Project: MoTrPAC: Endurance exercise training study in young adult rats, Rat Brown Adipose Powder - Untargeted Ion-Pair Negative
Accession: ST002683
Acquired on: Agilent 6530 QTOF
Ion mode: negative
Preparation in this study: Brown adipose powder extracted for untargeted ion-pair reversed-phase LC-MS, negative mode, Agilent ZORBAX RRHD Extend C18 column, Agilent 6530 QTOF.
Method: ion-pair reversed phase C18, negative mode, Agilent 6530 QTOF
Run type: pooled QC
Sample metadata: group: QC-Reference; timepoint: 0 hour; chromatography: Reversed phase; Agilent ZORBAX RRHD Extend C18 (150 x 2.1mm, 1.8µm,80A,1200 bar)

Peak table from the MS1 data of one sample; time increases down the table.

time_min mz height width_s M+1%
12.19 650.815 4.8e3 44 -
12.24 990.724 3.6e3 25 -
12.26 389.241 5.5e3 8 22
12.26 119.036 1.9e3 9 -
12.27 143.992 4.0e3 18 -
12.27 1160.679 2.2e3 22 -
12.29 430.330 3.7e3 7 -
12.29 905.747 3.7e3 24 -
12.29 427.355 2.9e3 6 -
12.31 386.230 2.1e3 9 -
12.32 276.993 2.6e3 12 -
12.32 242.178 2.2e3 4 -
12.37 210.150 7.0e3 6 -
12.37 343.261 2.6e3 7 34
12.37 311.122 2.2e3 7 -
12.39 408.056 5.4e3 6 -
12.39 820.770 4.3e3 52 -
12.39 410.053 2.2e3 5 -
12.39 226.145 1.9e3 8 -
12.40 495.030 2.0e3 10 -
12.42 1075.702 2.7e3 61 -
12.42 517.011 2.0e3 8 -
12.42 449.022 1.9e3 16 -
12.44 531.015 2.4e3 14 -
12.44 417.018 1.9e3 9 -
12.45 387.024 2.8e3 37 -
12.45 918.109 2.4e3 6 -
12.45 748.153 2.0e3 6 -
12.47 924.126 4.2e3 7 34
12.47 1094.081 2.6e3 7 -
12.47 557.023 2.1e3 9 -
12.47 754.172 2.1e3 6 -
12.47 839.149 2.0e3 7 -
12.49 1009.103 3.6e3 7 -
12.49 405.228 2.9e3 5 -
12.49 1179.060 2.4e3 6 -
12.49 341.006 2.4e3 32 -
12.49 355.016 2.0e3 42 -
12.49 487.027 2.0e3 10 -
12.49 408.203 2.0e3 5 -
